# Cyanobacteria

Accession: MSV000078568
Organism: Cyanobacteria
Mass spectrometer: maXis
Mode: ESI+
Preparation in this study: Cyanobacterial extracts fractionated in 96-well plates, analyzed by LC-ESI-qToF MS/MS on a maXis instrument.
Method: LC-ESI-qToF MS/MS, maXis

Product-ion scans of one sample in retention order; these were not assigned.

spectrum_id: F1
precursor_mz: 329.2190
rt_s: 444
productMz: [327.2281, 187.0833, 109.1064, 327.1891, 184.1088, 314.1584, 127.0579, 198.8996, 137.0909, 327.3433]
int: [100, 46, 45, 43, 40, 40, 35, 35, 34, 34]

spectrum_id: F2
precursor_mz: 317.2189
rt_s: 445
productMz: [175.1463, 267.2209, 315.2210, 105.0695]
int: [100, 76, 76, 73]

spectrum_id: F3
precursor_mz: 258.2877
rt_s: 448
productMz: [256.2606, 256.2997, 121.0990, 212.1000, 160.1214, 201.1340, 107.0868, 188.9842, 140.1421, 211.0635]
int: [100, 89, 48, 46, 44, 44, 43, 42, 40, 39]

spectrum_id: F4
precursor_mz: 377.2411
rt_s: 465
productMz: [331.2237, 375.2519, 332.2341, 349.2319, 165.0322, 231.8084, 263.1153, 119.0860, 311.1108, 258.1413]
int: [100, 17, 12, 12, 10, 9, 8, 8, 8, 8]

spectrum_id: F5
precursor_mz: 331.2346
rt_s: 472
productMz: [329.2089, 287.1955, 329.2442, 191.1155, 228.1564, 191.0660, 145.0958, 303.2215, 329.3135, 231.1485]
int: [100, 92, 64, 43, 43, 38, 37, 37, 33, 32]

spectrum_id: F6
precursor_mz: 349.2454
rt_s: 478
productMz: [261.1459, 262.1502, 347.2195, 209.1152, 220.1405, 221.1147, 331.2202, 307.1710, 321.2245, 175.1283]
int: [100, 25, 24, 16, 13, 10, 9, 9, 8, 8]

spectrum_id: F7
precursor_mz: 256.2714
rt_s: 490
productMz: [175.1488, 195.1445, 100.0786, 171.1112, 241.1951, 206.1216, 181.0908, 201.1597, 215.1763, 245.9285]
int: [100, 88, 77, 72, 71, 69, 68, 65, 64, 64]

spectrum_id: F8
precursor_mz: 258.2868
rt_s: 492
productMz: [256.2604, 175.1457, 171.1128, 240.2688, 95.0833, 119.0857, 208.1530, 207.1835, 159.1145, 145.0977]
int: [100, 23, 18, 14, 11, 10, 9, 8, 8, 8]

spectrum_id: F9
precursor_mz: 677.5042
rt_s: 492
productMz: [107.0847, 675.4038, 367.2502, 304.8969, 625.1012, 534.8958, 674.4134, 207.1033, 217.1207, 261.9506]
int: [100, 91, 89, 86, 86, 80, 77, 75, 75, 75]

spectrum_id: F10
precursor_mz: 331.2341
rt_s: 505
productMz: [329.2093, 139.1167, 313.2761, 201.1603, 221.2284, 240.2411, 195.8854, 227.8763, 249.9092, 218.8753]
int: [100, 85, 83, 79, 76, 73, 72, 72, 65, 63]

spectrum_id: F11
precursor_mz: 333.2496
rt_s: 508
productMz: [331.2252, 302.6915, 288.0993, 158.0708, 293.1448, 95.0855, 128.9568, 177.1229, 274.8831, 289.2322]
int: [100, 12, 11, 10, 10, 10, 10, 10, 9, 9]

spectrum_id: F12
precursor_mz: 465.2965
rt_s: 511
productMz: [261.1436, 333.2382, 349.2399, 331.2228, 378.2309, 262.1471, 433.2499, 431.2714, 419.2719, 432.2850]
int: [100, 78, 74, 48, 47, 46, 44, 39, 38, 36]

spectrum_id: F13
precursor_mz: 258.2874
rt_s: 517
productMz: [256.2655, 165.1756, 173.0958, 207.1312, 127.1481, 111.1202, 178.9885, 176.1520, 149.1321, 113.1371]
int: [100, 36, 36, 36, 35, 35, 33, 33, 32, 31]

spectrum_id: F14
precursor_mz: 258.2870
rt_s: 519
productMz: [240.2749, 147.1210, 175.1491, 162.0462, 256.2607, 137.1003, 119.1270, 236.9391, 201.1686, 188.0237]
int: [100, 94, 91, 81, 80, 75, 68, 62, 59, 57]

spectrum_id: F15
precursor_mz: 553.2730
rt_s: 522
productMz: [487.3388, 550.6218, 551.2927, 295.1651, 419.1781, 551.3552, 294.7310, 331.2590, 123.0828, 377.2411]
int: [100, 73, 60, 55, 53, 53, 50, 49, 48, 48]

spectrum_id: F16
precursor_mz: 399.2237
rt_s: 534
productMz: [344.2290, 249.1202, 397.2764, 123.0806, 146.1138, 321.2435, 353.1487, 121.1100, 165.0244, 150.0862]
int: [100, 87, 85, 81, 75, 75, 75, 74, 72, 69]

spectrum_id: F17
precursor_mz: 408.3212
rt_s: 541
productMz: [250.1756, 221.1763, 236.1595, 266.1691, 362.2990, 222.1773, 251.1844, 248.1575, 220.1632, 206.1470]
int: [100, 81, 27, 25, 23, 21, 16, 16, 12, 12]

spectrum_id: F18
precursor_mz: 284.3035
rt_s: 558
productMz: [102.0884, 200.2040, 158.1526, 267.1557, 255.7731, 153.1295, 116.1071, 260.9686, 268.2956, 91.9574]
int: [100, 65, 58, 56, 52, 50, 49, 48, 48, 45]

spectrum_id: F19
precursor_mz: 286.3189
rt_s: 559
productMz: [284.2948]
int: [100]

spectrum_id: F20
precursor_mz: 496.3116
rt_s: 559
productMz: [494.5634, 226.9518, 362.9240, 494.3624, 298.9417, 398.4326, 213.0169, 493.7559]
int: [100, 10, 8, 6, 5, 4, 4, 4]

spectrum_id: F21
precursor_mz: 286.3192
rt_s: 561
productMz: [284.2939, 207.1439, 127.1481, 140.1093, 99.1177, 97.9973, 268.2962, 237.0132, 244.2563, 200.1034]
int: [100, 9, 8, 8, 8, 7, 7, 7, 7, 7]

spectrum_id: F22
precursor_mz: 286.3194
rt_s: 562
productMz: [284.2961, 220.9345, 268.3018, 90.9985, 135.1156, 263.9141, 198.1883, 227.1388, 224.0566, 260.2248]
int: [100, 20, 18, 14, 13, 13, 13, 13, 12, 12]

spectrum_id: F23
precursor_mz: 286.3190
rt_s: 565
productMz: [284.2996, 121.9660, 222.9106, 245.2216, 202.9685]
int: [100, 60, 55, 53, 52]

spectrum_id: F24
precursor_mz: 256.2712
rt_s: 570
productMz: [98.0967, 238.2535, 127.9952, 95.0832, 138.0573, 191.1797, 210.2197, 252.1035, 111.1218, 191.1450]
int: [100, 84, 75, 64, 64, 62, 61, 61, 59, 59]

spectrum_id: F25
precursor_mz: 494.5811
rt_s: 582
productMz: [226.9514, 242.2916, 270.3133, 491.3340, 333.2408, 362.9223, 158.9580, 294.9328, 381.3277, 340.1725]
int: [100, 31, 30, 28, 26, 26, 26, 25, 22, 22]

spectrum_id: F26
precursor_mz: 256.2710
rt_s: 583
productMz: [238.2467, 90.9755, 189.8683, 235.8932, 187.9943, 115.9661, 167.9085, 191.1732, 112.1106, 132.1016]
int: [100, 73, 71, 70, 61, 57, 56, 54, 53, 51]

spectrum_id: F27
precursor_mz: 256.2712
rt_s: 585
productMz: [203.0674, 98.1035, 254.1717, 215.0786, 238.2538, 241.0408, 241.0624, 221.8712, 84.9650, 211.9869]
int: [100, 79, 71, 68, 67, 67, 67, 64, 61, 59]

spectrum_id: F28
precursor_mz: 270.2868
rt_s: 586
productMz: [252.9526, 251.2082, 236.1443, 228.1373, 255.1892, 268.2646, 109.0945, 111.1183, 239.0251]
int: [100, 93, 79, 71, 67, 66, 64, 60, 60]

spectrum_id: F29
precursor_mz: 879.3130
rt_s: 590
productMz: [471.1022, 473.1015, 172.1131, 472.1039, 474.1073, 286.0369, 608.8826, 116.0572, 362.9176, 493.3448]
int: [100, 59, 52, 42, 21, 19, 15, 14, 11, 9]

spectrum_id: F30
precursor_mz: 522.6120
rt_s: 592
productMz: [520.5730, 184.8866, 185.8880, 330.8394, 184.9069, 519.3510, 253.0451, 519.3117, 153.0883, 320.8659]
int: [100, 97, 96, 93, 74, 72, 71, 71, 70, 70]

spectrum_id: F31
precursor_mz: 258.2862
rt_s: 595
productMz: [256.2623, 220.2198, 135.0779, 242.1635, 240.2643, 107.9639, 190.1694, 233.1248, 161.1403, 173.9867]
int: [100, 19, 17, 17, 17, 15, 14, 14, 13, 13]

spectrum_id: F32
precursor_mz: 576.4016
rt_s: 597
productMz: [573.3965, 439.2609, 442.8769, 565.8941, 530.3922, 574.4061, 261.1400, 515.3671, 226.9487, 573.9122]
int: [100, 82, 78, 78, 75, 75, 74, 66, 64, 63]

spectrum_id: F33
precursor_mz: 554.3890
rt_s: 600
productMz: [551.8950, 552.3864, 543.3845, 544.3719, 470.8723, 291.2042, 544.4044, 230.9220, 314.2518, 144.0755]
int: [100, 81, 74, 55, 42, 41, 41, 38, 38, 37]

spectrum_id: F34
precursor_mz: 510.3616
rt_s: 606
productMz: [508.5766, 508.3772, 455.3075, 329.2524, 301.1769, 499.3414, 373.2045, 507.2806, 196.1005, 281.1321]
int: [100, 21, 18, 17, 15, 14, 14, 14, 14, 14]

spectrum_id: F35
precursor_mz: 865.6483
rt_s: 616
productMz: [252.8767, 320.8596, 388.8470, 226.9532, 353.7921, 457.3042, 444.8595, 158.9649, 256.9622, 538.2847]
int: [100, 81, 74, 67, 58, 58, 57, 52, 52, 52]

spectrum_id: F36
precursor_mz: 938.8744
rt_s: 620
productMz: [466.5339, 468.5353, 467.5380, 413.2619, 226.9469, 414.2710, 566.8950, 323.1415, 409.3016, 547.3896]
int: [100, 31, 26, 19, 16, 15, 13, 11, 11, 11]

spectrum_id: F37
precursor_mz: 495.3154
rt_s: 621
productMz: [226.9534, 362.9310, 158.9665, 492.5552, 292.9686, 493.4511, 242.2860, 288.9319, 490.8574, 241.0886]
int: [100, 64, 61, 45, 43, 38, 36, 34, 33, 32]

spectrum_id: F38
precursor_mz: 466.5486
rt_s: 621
productMz: [242.2826, 240.2703, 464.3440, 464.2282, 270.3293, 315.9801, 460.1717, 228.1993, 330.8298, 375.2587]
int: [100, 62, 53, 51, 49, 48, 48, 43, 43, 43]

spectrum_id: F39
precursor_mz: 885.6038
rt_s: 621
productMz: [495.3003, 494.5669, 496.3051, 413.2679, 495.5684, 414.2692, 496.5663, 497.3069, 301.1430]
int: [100, 53, 36, 32, 20, 11, 6, 5, 5]

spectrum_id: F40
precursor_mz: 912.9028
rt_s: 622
productMz: [522.5964, 523.6005, 524.6097, 909.6527, 226.9501, 520.5723, 521.3134, 618.0426, 413.2681, 271.1638]
int: [100, 58, 24, 16, 13, 13, 12, 10, 10, 9]

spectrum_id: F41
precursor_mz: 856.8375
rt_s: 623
productMz: [466.5363, 413.2636, 467.5371, 468.5414, 242.9210, 308.9080, 226.9515, 654.4217, 462.2865, 357.0241]
int: [100, 34, 20, 14, 12, 10, 8, 8, 8, 8]

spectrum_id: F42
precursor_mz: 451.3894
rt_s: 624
productMz: [413.2623, 210.1193, 372.9702, 449.0849, 444.2348, 285.2311, 347.1638, 419.2378, 190.8979, 414.2636]
int: [100, 27, 27, 27, 24, 24, 24, 24, 23, 22]

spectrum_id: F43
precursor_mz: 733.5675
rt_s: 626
productMz: [226.9492, 158.9655, 731.4655, 363.1917, 133.9865, 430.9120, 514.2798, 231.1063, 254.8330, 393.3017]
int: [100, 81, 44, 42, 42, 42, 42, 40, 40, 38]

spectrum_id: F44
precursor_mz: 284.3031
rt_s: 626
productMz: [266.2821, 261.8966, 233.2238, 177.9369, 75.9787, 267.2856]
int: [100, 92, 81, 55, 52, 47]

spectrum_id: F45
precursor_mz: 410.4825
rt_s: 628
productMz: [301.1435, 408.3626, 134.1013, 247.8087, 408.3007, 344.1625, 145.1051]
int: [100, 54, 51, 42, 42, 40, 39]

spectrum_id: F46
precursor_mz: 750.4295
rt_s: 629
productMz: [709.3812, 711.3795, 710.3820, 712.3842, 226.9492, 413.2626, 713.3858, 301.1383, 747.8492]
int: [100, 60, 56, 20, 13, 10, 7, 5, 5]

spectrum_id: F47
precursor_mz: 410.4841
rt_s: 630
productMz: [256.2643, 408.3309, 301.1365]
int: [100, 98, 51]

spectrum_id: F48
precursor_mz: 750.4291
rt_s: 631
productMz: [709.3784, 711.3739, 710.3829, 712.3787, 226.9447, 746.8463, 693.3480, 694.3424, 747.4664, 413.2733]
int: [100, 56, 49, 22, 10, 8, 7, 7, 6, 6]

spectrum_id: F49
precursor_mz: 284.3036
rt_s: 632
productMz: [261.8943, 219.9867, 282.2905, 127.1119, 129.0400, 216.9272, 137.1190, 170.1567, 111.0800, 229.0544]
int: [100, 77, 70, 66, 58, 57, 55, 54, 53, 51]

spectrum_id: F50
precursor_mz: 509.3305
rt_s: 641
productMz: [306.8941, 226.9524, 442.2997, 453.7830, 413.2623, 507.3194, 376.8894, 261.1511, 316.2262, 471.7932]
int: [100, 91, 79, 78, 75, 74, 69, 63, 58, 58]

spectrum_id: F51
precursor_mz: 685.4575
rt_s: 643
productMz: [226.9462, 242.1370, 501.3454, 624.8604, 463.3316, 550.7106, 386.1823, 330.3082, 634.9009, 390.2018]
int: [100, 84, 74, 72, 70, 68, 64, 62, 62, 61]

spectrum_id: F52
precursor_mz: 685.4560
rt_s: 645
productMz: [287.2055, 221.1141, 372.1802, 299.3047, 681.6296, 362.9254, 175.0711, 519.3304, 227.9616, 317.2123]
int: [100, 98, 87, 85, 84, 82, 80, 80, 73, 73]

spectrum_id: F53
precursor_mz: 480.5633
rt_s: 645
productMz: [441.3008, 226.9597, 477.4127, 413.2755, 215.0914, 207.0988, 256.2607, 397.9622, 184.8824, 478.5353]
int: [100, 37, 32, 29, 28, 25, 25, 25, 23, 23]

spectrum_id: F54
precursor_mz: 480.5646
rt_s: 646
productMz: [441.2957, 442.3029, 228.2675, 413.2689, 224.1098, 446.2889, 281.9433, 165.1269, 450.5078, 242.2960]
int: [100, 24, 24, 19, 17, 15, 14, 13, 13, 13]

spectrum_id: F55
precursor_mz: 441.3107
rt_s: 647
productMz: [439.5048, 438.5027, 158.9624, 226.9523, 439.3206, 412.8362, 273.3178, 316.1488, 373.1536, 371.1566]
int: [100, 89, 13, 8, 8, 7, 6, 6, 6, 6]

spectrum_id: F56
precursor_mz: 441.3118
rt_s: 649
productMz: [438.5023, 439.5070, 226.9483, 371.1577, 308.8964, 315.1517, 438.3404, 320.3922, 158.9604, 329.2451]
int: [100, 97, 14, 13, 11, 7, 7, 6, 6, 5]

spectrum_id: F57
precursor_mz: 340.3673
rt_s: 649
productMz: [321.3236, 318.8977, 109.1048, 157.1238, 338.3480, 255.2748, 333.9059]
int: [100, 82, 79, 79, 72, 61, 61]

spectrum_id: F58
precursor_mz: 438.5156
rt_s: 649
productMz: [242.2862, 129.9964, 340.3514, 435.9766, 284.2980, 369.1599, 406.7284, 315.1412, 371.1600, 326.8766]
int: [100, 63, 50, 49, 48, 46, 44, 43, 42, 41]

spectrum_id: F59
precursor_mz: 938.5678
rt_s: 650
productMz: [601.2283, 522.5974, 226.9511, 602.2282, 523.6068, 603.2293, 441.3007, 568.1797, 702.8677, 446.7142]
int: [100, 60, 30, 28, 22, 14, 14, 13, 13, 12]

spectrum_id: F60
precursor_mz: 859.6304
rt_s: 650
productMz: [441.2989, 442.3032, 522.5859, 189.0219, 226.9498, 443.3048, 454.8573, 438.5001, 857.7026, 596.7735]
int: [100, 43, 13, 10, 10, 9, 9, 9, 9, 8]

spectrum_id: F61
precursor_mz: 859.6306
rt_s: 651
productMz: [441.2970, 442.2967, 438.5046, 226.9516, 362.9244, 443.2987, 522.5956, 857.6561, 135.0829, 445.0157]
int: [100, 27, 20, 18, 12, 11, 10, 8, 8, 8]

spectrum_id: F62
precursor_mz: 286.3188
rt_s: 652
productMz: [284.2938, 267.2742, 243.8835, 188.1146, 245.0318, 232.8707, 284.7109, 244.1447]
int: [100, 10, 10, 9, 9, 9, 9, 8]

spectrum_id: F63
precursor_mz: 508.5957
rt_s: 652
productMz: [441.2989, 306.8946, 242.2730, 506.9579, 474.3247, 226.9558, 284.3159, 221.2262, 257.3014, 368.9879]
int: [100, 45, 37, 35, 32, 30, 30, 29, 29, 29]

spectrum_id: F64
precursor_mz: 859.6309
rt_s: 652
productMz: [441.2963, 442.2990, 226.9540, 438.5002, 592.8098, 320.8578, 439.5118, 431.2395, 747.6736, 423.7498]
int: [100, 39, 17, 14, 10, 9, 9, 8, 8, 7]

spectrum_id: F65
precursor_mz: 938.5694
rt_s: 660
productMz: [601.2266, 602.2278, 522.5927, 603.2256, 226.9485, 555.1821, 525.2142, 556.1809, 628.2280, 527.2030]
int: [100, 55, 32, 27, 21, 17, 12, 12, 11, 10]

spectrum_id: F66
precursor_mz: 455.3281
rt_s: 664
productMz: [453.2951, 135.0530, 320.8596, 146.1648, 188.2020, 417.3174, 226.9485, 387.1839, 334.1971, 261.1115]
int: [100, 80, 68, 55, 53, 53, 48, 48, 47, 46]

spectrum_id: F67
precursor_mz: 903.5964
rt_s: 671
productMz: [226.9494, 566.8715, 362.9342, 770.8443, 158.9632, 634.8906, 430.9081, 467.5310, 702.8606, 294.9343]
int: [100, 26, 24, 24, 24, 23, 14, 13, 12, 11]

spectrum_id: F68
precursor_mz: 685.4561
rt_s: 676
productMz: [226.9490, 665.6341, 541.3517, 614.3607, 333.1603, 193.0491, 352.8126, 404.1749, 407.2780, 430.9149]
int: [100, 93, 86, 81, 80, 73, 71, 70, 70, 70]

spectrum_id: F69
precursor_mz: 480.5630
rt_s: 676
productMz: [441.2907, 228.2300, 442.2987, 256.2621, 158.9637, 166.0925, 257.2691, 256.2963, 429.4882, 242.2820]
int: [100, 59, 55, 54, 52, 38, 35, 34, 34, 33]

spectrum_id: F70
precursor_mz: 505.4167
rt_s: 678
productMz: [502.4947, 184.8893, 503.4983, 226.9506, 405.3287, 389.8437, 147.1144, 468.2969, 503.8143, 298.8635]
int: [100, 97, 86, 51, 48, 39, 39, 38, 38, 37]

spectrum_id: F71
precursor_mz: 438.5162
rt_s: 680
productMz: [436.3470, 435.3424, 173.0166, 320.8590, 371.1611, 284.2766, 107.9660, 331.3164, 158.9610, 370.9617]
int: [100, 79, 62, 58, 44, 44, 43, 39, 36, 36]

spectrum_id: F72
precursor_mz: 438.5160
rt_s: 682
productMz: [214.2494, 226.9829, 353.0680, 173.0168, 436.2101, 432.7377, 158.9657, 240.2608, 371.8346, 300.9977]
int: [100, 94, 92, 85, 79, 74, 73, 73, 73, 71]

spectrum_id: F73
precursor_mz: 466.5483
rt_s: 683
productMz: [242.2795, 463.2931, 184.8829, 277.1487, 254.2966, 423.3284, 350.1046, 431.6616, 430.2857, 230.2511]
int: [100, 50, 48, 48, 46, 43, 42, 42, 41, 40]

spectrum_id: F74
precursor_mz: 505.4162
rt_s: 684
productMz: [463.3544, 320.8647, 388.8554, 490.5304, 226.9529, 464.3475, 502.4982, 503.3271, 165.1273, 263.0676]
int: [100, 75, 65, 65, 56, 55, 54, 53, 49, 47]

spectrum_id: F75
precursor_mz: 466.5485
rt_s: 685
productMz: [242.2799, 158.9640, 464.5130, 433.4160, 463.2811, 92.0418, 270.3210, 401.0522, 272.1378, 151.1099]
int: [100, 73, 53, 42, 40, 35, 35, 35, 33, 32]

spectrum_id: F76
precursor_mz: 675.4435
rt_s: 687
productMz: [226.9523, 362.9246, 404.9158, 673.5116, 672.9145, 150.0277, 524.5804, 598.9039, 214.0992, 391.2865]
int: [100, 56, 35, 33, 30, 30, 27, 27, 26, 26]

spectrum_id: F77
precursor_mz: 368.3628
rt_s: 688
productMz: [181.9544, 302.2466, 326.1548, 366.3530, 287.2822, 298.3143, 322.3874, 329.1996, 333.6606, 366.2386]
int: [100, 98, 98, 86, 82, 74, 74, 72, 70, 60]

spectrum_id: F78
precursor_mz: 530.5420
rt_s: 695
productMz: [227.0068, 431.0162, 363.0141, 528.5639, 469.9060, 528.5316, 295.0108, 499.0086, 528.6808, 332.3155]
int: [100, 12, 12, 10, 8, 8, 8, 7, 7, 7]

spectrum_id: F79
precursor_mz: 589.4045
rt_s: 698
productMz: [389.3061, 474.3941, 390.3080, 151.1102, 166.1344, 475.3963, 391.3181, 408.3185, 447.3594, 167.1529]
int: [100, 30, 16, 16, 14, 11, 11, 10, 8, 7]

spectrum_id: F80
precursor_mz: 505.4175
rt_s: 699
productMz: [503.4568, 185.9392, 201.0053, 203.9483, 428.6523, 184.9376, 177.1330, 378.3040, 404.4811, 429.3573]
int: [100, 95, 85, 84, 82, 80, 78, 67, 64, 64]

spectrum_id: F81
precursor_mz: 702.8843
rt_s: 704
productMz: [430.9159, 226.9518, 362.9290, 158.9650, 498.9042, 566.8902, 294.9389, 431.9185, 634.8790, 567.8940]
int: [100, 60, 46, 21, 20, 13, 11, 11, 11, 8]

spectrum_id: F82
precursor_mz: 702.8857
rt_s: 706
productMz: [226.9498, 430.9124, 498.9005, 158.9652, 362.9257, 432.9204, 365.2019, 431.9231, 637.3362, 159.0010]
int: [100, 65, 40, 33, 25, 11, 10, 10, 9, 9]

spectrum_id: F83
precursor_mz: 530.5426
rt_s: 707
productMz: [227.0088, 530.5471, 159.0029, 363.0177, 478.8283, 528.6756, 164.1237, 189.1815, 432.0504, 105.0922]
int: [100, 34, 25, 21, 21, 17, 16, 16, 15, 12]

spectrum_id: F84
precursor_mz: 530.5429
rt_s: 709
productMz: [227.0089, 398.4607, 528.6776, 431.0184, 295.0127, 363.0123, 228.0112, 373.4218, 508.4886, 224.7566]
int: [100, 17, 13, 11, 9, 9, 8, 6, 6, 5]

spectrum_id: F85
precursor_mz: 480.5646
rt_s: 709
productMz: [174.1544, 151.1478, 413.4536, 272.1076, 159.0103, 227.0064, 398.1642, 413.3706]
int: [100, 98, 86, 81, 79, 71, 67, 50]

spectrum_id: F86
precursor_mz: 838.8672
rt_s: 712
productMz: [226.9520, 158.9619, 702.8646, 362.9270, 498.9026, 634.8790, 566.8890, 294.9475, 568.8842, 567.8926]
int: [100, 43, 33, 28, 24, 21, 17, 16, 15, 13]

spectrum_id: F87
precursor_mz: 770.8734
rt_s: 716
productMz: [226.9517, 430.9142, 362.9282, 498.9041, 566.8892, 634.8772, 431.9200, 263.1294, 363.9330, 499.9017]
int: [100, 82, 74, 67, 54, 25, 16, 13, 13, 11]

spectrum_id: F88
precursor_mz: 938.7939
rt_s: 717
productMz: [226.9506, 430.9177, 935.5639, 634.8823, 362.9223, 498.9088, 770.8601, 227.9604, 503.2410, 535.2635]
int: [100, 39, 32, 27, 22, 20, 16, 14, 14, 14]

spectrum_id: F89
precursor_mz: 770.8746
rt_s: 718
productMz: [226.9521, 430.9126, 498.9008, 158.9618, 634.8715, 566.8901, 362.9267, 227.9523, 163.0340, 216.9193]
int: [100, 43, 38, 35, 19, 19, 18, 16, 11, 11]

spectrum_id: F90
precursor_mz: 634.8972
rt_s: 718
productMz: [226.9510, 362.9266, 158.9616, 430.9127, 431.9192, 632.4396, 631.4247, 632.1181, 483.5241, 363.9257]
int: [100, 74, 59, 46, 18, 12, 11, 10, 10, 9]

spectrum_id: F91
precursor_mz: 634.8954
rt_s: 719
productMz: [226.9515, 430.9137, 362.9285, 158.9624, 431.9144, 498.8932, 363.9233, 536.5787, 347.9022, 226.8772]
int: [100, 49, 47, 46, 16, 14, 12, 11, 9, 9]

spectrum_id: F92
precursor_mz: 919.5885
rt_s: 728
productMz: [227.0599, 918.0258, 506.5125, 363.0990, 159.0397, 518.4772, 535.5205, 503.4902, 563.5363, 578.5727]
int: [100, 36, 32, 27, 24, 23, 22, 21, 19, 18]

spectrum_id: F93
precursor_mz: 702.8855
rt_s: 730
productMz: [431.1199, 227.0601, 159.0422, 363.1009, 499.1367, 635.1785, 701.0802, 91.0251, 295.0774, 381.4101]
int: [100, 77, 30, 19, 12, 11, 10, 8, 8, 7]

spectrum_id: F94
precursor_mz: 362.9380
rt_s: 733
productMz: [227.0614, 159.0405, 228.0635, 361.3311, 148.8905, 158.9893, 361.4206]
int: [100, 80, 9, 6, 5, 4, 4]

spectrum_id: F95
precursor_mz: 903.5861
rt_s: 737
productMz: [227.0606, 635.1894, 363.1040, 591.5471, 567.1586, 771.2050, 703.2054, 771.2890, 431.1211, 159.0385]
int: [100, 27, 25, 19, 18, 17, 17, 14, 13, 12]

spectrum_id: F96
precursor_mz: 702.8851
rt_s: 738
productMz: [227.0609, 431.1183, 363.1021, 499.1428, 159.0394, 567.1555, 635.1717, 228.0592, 494.7968, 432.1253]
int: [100, 71, 34, 27, 23, 17, 12, 9, 9, 8]

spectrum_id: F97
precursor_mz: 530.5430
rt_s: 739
productMz: [227.0584, 528.8045, 431.1168, 528.6495, 190.8578, 159.0389, 477.4536, 191.1963, 295.0782, 499.1582]
int: [100, 31, 29, 21, 18, 17, 16, 13, 13, 13]

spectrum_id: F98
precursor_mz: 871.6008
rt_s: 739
productMz: [227.0601, 593.5678, 533.5096, 431.1220, 567.1645, 594.5632, 159.0388, 839.2375, 592.5469, 363.1031]
int: [100, 48, 40, 28, 25, 23, 22, 15, 14, 13]

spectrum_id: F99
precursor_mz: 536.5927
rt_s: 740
productMz: [534.8230, 493.7827, 227.0612, 520.8051, 534.5925, 472.0295, 505.0383, 210.2178, 213.2363, 266.1036]
int: [100, 66, 48, 46, 46, 36, 34, 32, 31, 30]

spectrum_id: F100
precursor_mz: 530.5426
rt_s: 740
productMz: [227.0620, 159.0412, 528.8039, 295.0820, 431.1218, 271.2383, 380.1007, 237.2318, 261.2724, 527.0617]
int: [100, 68, 43, 23, 18, 16, 16, 13, 13, 13]

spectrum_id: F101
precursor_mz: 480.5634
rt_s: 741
productMz: [244.0692, 330.9988, 349.1779, 478.1374, 478.7644, 442.5124]
int: [100, 96, 88, 88, 88, 73]

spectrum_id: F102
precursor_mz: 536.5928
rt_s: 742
productMz: [534.5961, 534.7501, 177.2003, 534.8060, 504.5377, 531.4955, 329.3097, 135.0787, 363.1061, 521.4507]
int: [100, 96, 84, 82, 65, 60, 59, 57, 57, 57]

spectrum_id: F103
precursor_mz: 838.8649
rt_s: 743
productMz: [227.0602, 567.1642, 431.1232, 635.1749, 703.2050, 363.0997, 159.0392, 499.1394, 771.2289, 228.0639]
int: [100, 26, 25, 19, 19, 15, 15, 14, 14, 9]

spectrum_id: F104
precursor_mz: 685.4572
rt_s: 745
productMz: [682.8922, 227.0602, 159.0379]
int: [100, 95, 91]

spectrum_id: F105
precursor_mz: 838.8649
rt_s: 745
productMz: [227.0593, 567.1606, 431.1214, 703.2016, 568.1688, 159.0383, 499.1417, 635.1812, 295.0787, 704.2092]
int: [100, 30, 28, 28, 18, 16, 16, 16, 14, 13]

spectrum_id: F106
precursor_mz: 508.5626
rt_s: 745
productMz: [506.7786, 453.9922, 437.0335, 268.1642, 497.2731, 318.9398, 135.1175, 345.0153, 372.3415, 442.5151]
int: [100, 56, 44, 42, 40, 36, 34, 34, 34, 32]

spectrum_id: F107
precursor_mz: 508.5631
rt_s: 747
productMz: [506.7668, 214.0941, 308.0266, 227.0349, 483.5096, 316.9154, 221.2397, 374.9551, 464.7025, 499.0809]
int: [100, 69, 67, 64, 61, 58, 56, 56, 54, 49]

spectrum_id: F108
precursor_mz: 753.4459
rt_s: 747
productMz: [685.7060, 686.7156, 687.7110, 146.1748, 431.0861, 227.0446, 448.0871, 751.9182, 159.0268, 363.0662]
int: [100, 54, 22, 13, 10, 9, 8, 8, 8, 8]

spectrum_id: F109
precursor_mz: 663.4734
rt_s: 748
productMz: [495.4202, 607.5795, 439.3444, 608.5873, 440.3456, 227.0248, 552.5114, 496.4259, 551.5095, 497.4315]
int: [100, 91, 90, 42, 41, 39, 37, 34, 31, 26]

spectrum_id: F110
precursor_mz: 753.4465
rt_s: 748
productMz: [685.6517, 686.6544, 227.0243, 363.0488, 687.6554, 159.0145, 711.6041, 146.1633, 688.6525, 686.0328]
int: [100, 45, 13, 10, 10, 10, 8, 7, 7, 6]

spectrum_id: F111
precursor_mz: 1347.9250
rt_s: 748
productMz: [685.6508, 686.6549, 687.6576, 567.0614, 431.0438, 499.0639, 227.0170]
int: [100, 49, 11, 5, 5, 4, 4]

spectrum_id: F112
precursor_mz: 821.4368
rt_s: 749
productMz: [685.6541, 686.6580, 227.0222, 687.6600, 161.1601, 162.1610, 160.1613, 753.6697, 499.0605, 363.0390]
int: [100, 59, 36, 18, 15, 13, 12, 11, 10, 10]

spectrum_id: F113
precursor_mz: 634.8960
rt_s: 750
productMz: [430.9782, 226.9852, 362.9807, 158.9868, 363.9854, 431.9798, 293.0095, 631.5320, 498.9687, 499.9754]
int: [100, 69, 61, 32, 20, 14, 14, 12, 11, 9]

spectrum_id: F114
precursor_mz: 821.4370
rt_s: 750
productMz: [685.5399, 686.5408, 226.9855, 161.1336, 688.5714, 430.9777, 362.9799, 156.1609, 687.5454, 702.9521]
int: [100, 56, 29, 24, 16, 14, 12, 12, 11, 10]

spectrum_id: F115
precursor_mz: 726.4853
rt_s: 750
productMz: [685.5408, 686.5438, 687.5451]
int: [100, 42, 11]

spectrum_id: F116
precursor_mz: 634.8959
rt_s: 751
productMz: [226.9571, 362.9373, 430.9274, 158.9695, 566.9135, 431.9264, 632.4605, 294.9453, 498.9193, 311.3250]
int: [100, 69, 60, 46, 14, 12, 12, 12, 10, 10]

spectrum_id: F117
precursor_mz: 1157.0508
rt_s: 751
productMz: [494.5797, 495.5835, 226.9601, 496.5936, 498.9159, 1157.0447, 685.4615, 362.9366, 430.9240, 651.8939]
int: [100, 36, 18, 17, 12, 10, 9, 8, 7, 5]
